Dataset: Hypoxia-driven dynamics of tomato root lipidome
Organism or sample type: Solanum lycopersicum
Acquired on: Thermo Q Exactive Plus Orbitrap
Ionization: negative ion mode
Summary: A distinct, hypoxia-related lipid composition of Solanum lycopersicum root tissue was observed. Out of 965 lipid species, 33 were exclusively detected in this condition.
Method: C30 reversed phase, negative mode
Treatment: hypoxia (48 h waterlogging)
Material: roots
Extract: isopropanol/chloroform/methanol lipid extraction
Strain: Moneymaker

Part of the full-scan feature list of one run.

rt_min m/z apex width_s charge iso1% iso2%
27.12 313.0788 5.2e5 7 - - -
27.12 165.0399 4.4e5 7 - - -
27.12 223.0280 2.3e5 8 - - -
27.12 359.0844 1.2e5 7 - - -
27.12 285.0654 1.1e5 7 - - -
27.12 314.0777 1.1e5 8 - - -
27.12 240.0589 8.2e4 10 - - -
27.12 241.0563 6.5e4 13 - - -
27.12 433.1035 6.4e4 8 - - -
27.14 683.6351 6.7e5 8 1 57 15
27.20 915.7303 4.5e5 7 1 57 21
27.23 112.9805 2.0e5 10 - - -
27.25 112.9806 2.2e5 28 - - -
27.28 239.0596 6.2e5 6 - - -
27.28 313.0788 3.9e5 6 - - -
27.28 165.0400 3.5e5 6 - - -
27.28 223.0281 1.9e5 6 - - -
27.28 164.8882 1.2e5 11 - - -
27.28 158.8923 1.1e5 164 - - -
27.28 314.0780 9.9e4 15 - - -
27.36 941.7457 5.1e5 8 1 56 -
27.36 112.9801 2.2e5 19 - - -
27.39 930.7490 1.1e5 10 - - -
27.42 158.9772 7.3e4 13 - - -
27.44 227.9815 9.3e4 18 - - -
27.44 160.8879 5.8e4 28 - - -
27.50 955.7613 6.6e5 8 1 66 22
27.55 239.0596 6.2e5 7 - - -
27.55 219.8783 6.0e5 102 - - -
27.55 313.0788 4.5e5 7 - - -
27.55 165.0400 3.4e5 8 - - -
27.55 929.7459 2.5e5 8 1 55 -
27.55 187.8881 2.5e5 115 - - -
27.55 223.0281 2.1e5 8 - - -
27.55 285.0654 8.7e4 8 - - -
27.55 158.8894 8.2e4 115 - - -
27.55 112.9976 7.6e4 11 - - -
27.55 241.0565 6.5e4 18 - - -
27.55 433.1029 6.5e4 7 - - -
27.55 315.0755 6.3e4 36 - - -
27.61 943.7612 5.9e5 7 1 67 24
27.66 268.8757 6.4e4 23 - - -
27.69 955.7614 6.2e5 6 1 69 21
27.69 188.8871 2.6e5 115 - - -
27.69 194.8776 1.9e5 127 - - -
27.69 243.8535 1.6e5 76 - - -
27.69 198.8804 1.1e5 21 - - -
27.69 162.8875 9.6e4 117 - - -
27.69 240.0588 9.5e4 13 - - -
27.69 174.8281 8.1e4 18 - - -
27.74 711.6667 4.9e5 8 1 56 19
27.79 196.8783 2.8e5 117 - - -
27.79 190.8796 1.5e5 114 - - -
27.79 212.8454 5.8e4 20 - - -
27.85 943.7611 5.7e5 6 1 62 20
27.85 112.9975 6.5e4 10 - - -
27.88 113.0246 8.3e4 10 - - -
27.90 957.7770 4.1e5 6 1 63 22
27.96 112.9803 2.4e5 50 - - -
28.01 969.7771 6.2e5 8 1 64 -
28.01 248.8494 2.1e5 58 - - -
28.01 193.8788 2.0e5 109 - - -
28.01 246.8525 1.7e5 60 - - -
28.01 250.8471 1.1e5 81 - - -
28.01 321.8699 7.4e4 62 - - -
28.07 158.9772 6.7e4 11 - - -
28.12 293.0493 1.3e5 128 - - -
28.12 161.8886 9.7e4 97 - - -
28.15 983.7925 1.6e5 10 1 77 -
28.15 112.9977 6.7e4 21 - - -
28.17 319.8729 2.0e5 73 - - -
28.17 113.0245 1.1e5 29 - - -
28.20 192.8780 1.0e5 101 - - -
28.26 739.6981 5.3e5 6 1 51 -
28.26 146.9224 1.4e5 10 - - -
28.31 280.8985 2.3e5 86 - - -
28.34 635.6349 5.7e4 26 - - -
28.36 112.9975 7.6e4 10 - - -
28.39 997.8077 1.2e5 7 1 70 -
28.44 985.8083 1.9e5 10 1 76 -
28.44 320.0600 1.3e5 131 - - -
28.44 314.0973 1.2e5 151 - - -
28.44 174.8281 9.3e4 39 - - -
28.44 112.9977 8.5e4 26 - - -
28.44 234.9237 6.9e4 115 - - -
28.47 286.0271 9.4e4 81 - - -
28.50 753.7135 6.1e5 6 1 57 -
28.53 174.8283 7.9e4 18 - - -
28.53 212.8454 7.3e4 24 - - -
28.53 212.9644 5.6e4 31 - - -
28.55 112.9805 2.5e5 58 - - -
28.55 867.7815 1.9e5 6 1 67 -
28.55 146.9225 1.2e5 28 - - -
28.58 294.9505 1.5e5 110 - - -
28.58 194.8826 6.4e4 88 - - -
28.58 649.6510 5.8e4 47 - - -
28.61 195.0244 6.0e5 105 - - -
28.61 407.1690 2.5e5 135 - - -
28.61 195.8789 1.0e5 117 - - -
28.61 355.0738 8.1e4 78 - - -
28.63 248.9738 9.2e4 105 - - -
28.66 154.9727 6.4e5 117 - - -
28.66 248.9495 8.2e4 99 - - -
28.66 249.0881 6.2e4 41 - - -
28.69 112.9802 2.8e5 32 - - -
28.71 767.7291 2.8e5 6 1 51 -
28.74 384.9355 3.3e5 101 - - -
28.90 781.7448 2.5e5 6 1 57 -
28.93 287.8663 3.4e5 632 - - -
28.96 112.9445 1.8e5 47 - - -
28.96 113.0246 9.8e4 18 - - -
29.04 112.9804 2.8e5 23 - - -
29.04 260.8779 5.7e4 99 - - -
29.09 257.8765 5.9e4 109 - - -
29.12 479.1615 9.6e4 136 - - -
29.15 146.9649 1.9e5 73 - - -
29.15 144.0267 1.8e5 79 - - -
29.15 127.0364 9.1e4 92 - - -
29.15 172.9404 6.8e4 102 - - -
29.15 174.8282 6.7e4 28 - - -
29.17 290.8658 5.0e5 619 - - -
29.17 170.9434 1.9e5 131 - - -
29.17 257.8191 1.4e5 104 - - -
29.17 119.9457 8.7e4 120 - - -
29.17 129.9745 8.0e4 79 - - -
29.17 103.9751 6.4e4 105 - - -
29.17 677.6819 6.2e4 37 - - -
29.20 272.0196 7.8e4 79 - - -
29.20 225.0613 6.1e4 381 - - -
29.23 288.8651 3.6e5 488 - - -
29.23 284.8672 3.2e5 493 - - -
29.23 112.9806 2.6e5 23 - - -
29.23 252.8771 8.5e4 122 - - -
29.23 194.8531 7.0e4 32 - - -
29.26 286.8655 2.0e5 557 - - -
29.26 289.8665 2.0e5 506 - - -
29.26 258.8758 1.1e5 141 - - -
29.26 146.9224 5.5e4 15 - - -
29.28 477.1616 6.4e4 122 - - -
29.31 481.1621 1.3e5 170 1 24 -
29.34 112.9802 2.6e5 57 - - -
29.34 112.9809 2.5e5 24 - - -
29.34 178.8582 2.1e5 141 - - -
29.42 112.9453 1.9e5 29 - - -
29.42 112.9976 6.7e4 13 - - -
29.42 705.7133 5.9e4 54 1 59 -
29.44 823.7918 6.0e5 5 1 75 -
29.44 208.8483 4.9e5 149 - - -
29.44 214.8511 4.2e5 154 - - -
29.44 176.8583 1.5e5 139 - - -
29.44 213.8466 1.3e5 146 - - -
29.44 255.8762 8.4e4 131 - - -
29.44 179.8560 7.9e4 50 - - -
29.47 292.8680 2.1e5 405 - - -
29.47 227.9816 1.9e5 144 - - -
29.47 300.9194 9.3e4 180 - - -
29.47 259.8158 8.0e4 34 - - -
29.47 256.8750 7.7e4 109 - - -
29.50 214.8460 3.7e5 128 - - -
29.50 182.8560 1.1e5 123 - - -
29.50 480.1638 5.7e4 76 - - -
29.53 174.8601 2.1e5 130 - - -
29.53 112.9719 5.5e4 21 - - -
29.55 255.8222 1.4e5 86 - - -
29.55 211.8458 1.2e5 78 - - -
29.55 193.8542 5.7e4 125 - - -
29.63 180.8551 7.4e4 87 - - -
29.63 115.0023 5.6e4 160 - - -
29.69 209.8494 6.4e5 152 - - -
29.69 112.9458 1.5e5 18 - - -
29.69 179.8595 1.3e5 105 - - -
29.71 206.8503 6.0e5 152 - - -
29.71 177.8592 2.3e5 113 - - -
29.71 182.8607 1.3e5 138 - - -
29.71 733.7448 5.9e4 29 1 52 -
29.74 210.8484 6.5e5 149 - - -
29.74 211.8502 3.3e5 149 - - -
29.74 216.8481 1.5e5 117 - - -
29.77 299.9193 6.2e5 465 - - -
29.77 180.8587 3.6e5 108 - - -
29.77 112.9809 2.3e5 18 - - -
29.77 852.8262 1.5e5 6 - - -
29.77 196.8539 8.5e4 149 - - -
29.82 153.8676 5.8e4 120 - - -
29.90 242.0822 9.3e4 569 - - -
29.90 222.0439 6.1e4 113 - - -
29.90 593.5881 5.9e4 96 - - -
30.01 565.5566 7.2e4 74 - - -
30.04 124.9901 1.4e5 635 - - -
30.04 439.4159 1.1e5 183 - - -
30.04 495.4787 1.0e5 115 - - -
30.04 761.7760 5.5e4 37 - - -
30.07 467.4472 1.3e5 196 - - -
30.07 425.4003 1.0e5 141 - - -
30.07 112.9974 7.9e4 11 - - -
30.07 233.1656 7.6e4 128 - - -
30.07 369.1939 6.9e4 37 - - -
30.09 212.8454 1.0e5 16 - - -
30.09 145.0396 7.3e4 163 - - -
30.15 537.5255 7.6e4 115 - - -
30.17 509.4940 1.0e5 112 1 41 -
30.23 551.5412 6.6e4 68 - - -
30.25 372.2269 7.7e4 206 - - -
30.25 385.2662 6.4e4 49 - - -
30.28 121.0282 3.0e5 491 - - -
30.28 112.9804 2.3e5 19 - - -
30.28 271.2281 7.9e4 317 - - -
30.31 525.4710 5.6e4 39 - - -
30.33 453.4317 1.2e5 147 - - -
30.33 397.3689 8.2e4 110 - - -
30.33 427.2854 8.0e4 105 - - -
30.36 481.4629 1.3e5 141 - - -
30.36 325.1846 7.7e4 146 - - -
30.39 416.2277 2.3e5 296 - - -
30.39 459.2909 7.5e4 204 1 34 -
30.42 183.8338 2.2e5 160 - - -
30.44 359.1899 3.5e5 541 - - -
30.44 523.5096 8.4e4 105 1 51 -
30.47 371.2245 4.2e5 585 - - -
30.47 112.9809 2.1e5 23 - - -
30.47 154.0135 5.6e4 32 - - -
30.50 181.8367 6.3e5 165 - - -
30.50 137.0233 2.8e5 850 1 9 -
30.50 361.1870 1.2e5 147 - - -
30.50 112.9976 7.6e4 36 - - -
30.52 162.8381 2.3e5 131 - - -
30.55 405.1951 5.5e4 266 - - -
30.58 164.8351 8.3e4 100 - - -
30.60 160.8410 2.2e5 137 - - -
30.60 200.8049 7.7e4 97 - - -
30.60 311.1689 7.4e4 107 - - -
30.63 112.9803 2.5e5 34 - - -
30.66 395.1663 1.5e5 126 - - -
30.66 180.0659 5.7e4 137 - - -
30.68 111.0074 6.1e4 207 - - -
30.74 193.8149 3.3e5 113 - - -
30.74 112.9973 7.0e4 37 - - -
30.77 201.8015 6.7e5 123 - - -
30.77 179.8396 6.5e5 178 - - -
30.77 196.8107 1.2e5 103 - - -
30.77 397.1632 8.1e4 107 - - -
30.79 112.9800 2.6e5 10 - - -
30.85 112.9456 1.9e5 32 - - -
30.85 165.0184 1.2e5 337 - - -
30.85 295.1818 9.5e4 230 - - -
30.85 203.7985 6.1e4 86 - - -
30.87 132.9223 6.5e5 79 - - -
30.87 176.9125 1.6e5 10 - - -
30.87 360.1935 9.4e4 447 - - -
30.90 194.0816 4.1e5 791 - - -
30.90 257.8568 9.0e4 136 - - -
30.90 265.1480 5.9e4 154 - - -
30.90 193.0864 5.7e4 199 - - -
30.95 112.9803 2.8e5 36 - - -
30.98 367.9067 2.5e5 194 1 18 -
31.01 275.8243 5.0e5 167 - - -
31.01 113.0244 1.2e5 19 - - -
31.01 212.8454 7.6e4 31 - - -
31.03 166.0501 6.8e4 269 - - -
31.06 218.8168 3.3e5 144 - - -
31.09 341.2400 1.8e5 373 - - -
31.09 313.9714 6.0e4 103 - - -
31.12 208.1419 6.5e4 374 - - -
31.14 138.0185 4.8e5 818 1 9 -
31.14 163.1117 7.7e4 183 - - -
31.14 241.7578 6.3e4 92 - - -
31.17 273.8274 5.8e5 154 - - -
31.17 222.8109 1.1e5 136 - - -
31.17 527.8738 1.0e5 183 - - -
31.17 422.1857 7.4e4 128 - - -
31.20 145.0495 3.6e5 189 - - -
31.20 162.0187 1.4e5 1109 - - -
31.25 639.5925 6.7e4 235 1 52 -
31.25 137.0345 6.3e4 483 - - -
31.28 112.9807 2.7e5 29 - - -
31.28 112.9977 8.1e4 27 - - -
31.28 158.8919 6.9e4 16 - - -
31.30 259.8538 5.5e4 118 - - -
31.33 220.8139 3.2e5 160 - - -
31.33 125.0231 7.0e4 212 - - -
31.33 513.4512 5.7e4 134 - - -
31.38 139.0058 9.7e4 567 - - -
31.41 112.9802 2.9e5 37 - - -
31.47 158.8921 8.7e4 18 - - -
31.47 212.8454 5.5e4 16 - - -
31.49 527.4667 1.9e5 523 - - -
31.49 190.9998 6.2e4 196 - - -
31.52 239.0672 1.2e5 561 - - -
31.52 113.0247 1.1e5 21 - - -
31.52 459.8865 8.1e4 160 - - -
31.57 113.0232 2.7e5 50 - - -
31.60 132.9223 5.5e5 58 - - -
31.65 277.8213 1.9e5 142 - - -
31.71 112.9969 6.8e4 31 - - -
31.82 583.5300 1.2e5 523 - - -
31.84 112.9803 2.9e5 18 - - -
31.90 212.8454 5.5e4 31 - - -
31.92 158.8921 7.0e4 11 - - -
31.95 112.9457 2.1e5 15 - - -
31.95 232.9864 2.0e5 439 - - -
31.95 528.4699 8.2e4 488 - - -
31.95 521.4366 6.8e4 50 - - -
31.95 279.0723 6.4e4 131 - - -
31.98 611.5614 8.3e4 502 - - -
32.03 112.9447 2.4e5 28 - - -
32.09 112.9717 8.2e4 16 - - -
32.11 112.9804 2.9e5 23 - - -
32.14 112.9919 6.5e4 135 - - -
32.17 158.8920 8.6e4 10 - - -
32.30 112.9805 3.0e5 31 - - -
32.33 112.9975 9.0e4 18 - - -
32.41 158.8921 8.2e4 15 - - -
32.49 113.0243 1.7e5 28 - - -
32.57 112.9804 3.3e5 36 - - -
32.65 158.8921 1.0e5 15 - - -
32.68 112.9442 2.1e5 8 - - -
32.68 112.9972 7.4e4 29 - - -
32.68 584.5328 6.6e4 369 - - -
32.71 212.8453 7.2e4 42 - - -
32.71 556.5016 7.0e4 39 - - -
32.73 103.0387 2.5e5 694 - - -
32.73 386.2087 8.7e4 541 - - -
32.82 100.9322 4.2e5 55 - - -
32.82 112.9451 2.4e5 11 - - -
32.92 112.9807 3.0e5 24 - - -
32.92 113.0231 2.9e5 42 - - -
32.92 176.9125 1.2e5 8 - - -
32.95 112.9722 5.6e4 11 - - -
32.98 132.9223 5.4e5 67 - - -
32.98 483.2116 1.5e5 410 - - -
32.98 158.8921 8.3e4 19 - - -
33.03 112.9450 2.5e5 13 - - -
33.14 112.9969 8.3e4 28 - - -
33.17 112.9803 3.3e5 31 - - -
33.19 158.8921 1.1e5 19 - - -
33.25 112.9809 3.2e5 16 - - -
33.30 201.0763 5.5e4 501 - - -
33.33 413.8967 1.2e5 420 - - -
33.41 112.9976 7.5e4 19 - - -
33.44 112.9875 2.6e5 353 - - -
33.46 112.9803 3.1e5 23 - - -
33.46 473.1827 1.6e5 502 - - -
33.49 158.8921 1.0e5 10 - - -
33.57 112.9446 2.7e5 8 - - -
33.60 127.0388 8.7e4 467 - - -
33.60 656.3389 6.9e4 101 - - -
33.63 658.3362 6.9e4 73 1 59 -
33.65 128.0341 7.8e4 211 - - -
33.68 113.0233 3.1e5 39 - - -
33.73 100.9322 4.1e5 84 - - -
33.73 205.8392 2.0e5 441 - - -
33.73 169.0497 6.1e4 148 - - -
33.76 211.8458 5.7e4 32 - - -
33.79 112.9455 2.6e5 8 - - -
33.79 158.8921 9.6e4 26 - - -
33.87 113.0232 3.2e5 11 - - -
33.92 112.9803 3.4e5 39 - - -
33.92 195.0850 5.5e4 340 - - -
33.95 207.1385 3.6e5 608 - - -
33.95 408.1724 6.3e4 254 - - -
34.00 453.2262 7.3e4 19 - - -
34.11 112.9806 3.5e5 39 - - -
34.11 113.0243 2.0e5 24 - - -
34.11 212.8454 5.7e4 45 - - -
34.19 131.0702 1.4e5 577 - - -
34.22 207.8363 1.8e5 438 - - -
34.22 368.9617 7.4e4 381 - - -
34.25 132.9223 4.6e5 45 - - -
34.36 112.9444 2.2e5 18 - - -
34.38 112.9803 3.4e5 21 - - -
34.38 555.4982 1.5e5 476 - - -
34.46 112.9975 8.4e4 45 - - -
34.55 112.9449 2.5e5 18 - - -
34.63 211.8459 5.9e4 8 - - -
34.65 112.9809 3.5e5 19 - - -
34.73 209.8333 7.4e4 32 - - -
34.76 112.9803 3.1e5 45 - - -
34.76 158.8921 1.1e5 28 - - -
34.79 474.1859 5.9e4 138 - - -
34.82 113.0232 3.1e5 15 - - -
34.84 159.1017 7.0e4 436 - - -
34.87 152.0343 1.9e5 567 - - -
34.87 211.8457 5.7e4 68 - - -
35.09 112.9803 3.2e5 19 - - -
35.09 112.9974 8.7e4 21 - - -
35.19 100.9322 3.8e5 45 - - -
35.25 212.8453 5.7e4 67 - - -
35.30 112.9713 6.0e4 13 - - -
35.36 475.1796 6.1e4 70 - - -
35.38 485.4198 5.8e4 238 - - -
35.46 112.9976 7.9e4 8 - - -
35.46 225.8971 5.8e4 71 - - -
35.52 345.9093 5.9e4 258 - - -
35.55 112.9803 3.3e5 49 - - -
35.63 112.9958 7.3e4 21 - - -
35.65 112.9721 6.7e4 19 - - -
35.68 113.0232 2.9e5 8 - - -
35.71 112.9963 7.6e4 32 - - -
35.76 176.9125 7.2e4 8 - - -
35.79 113.0239 2.7e5 6 - - -
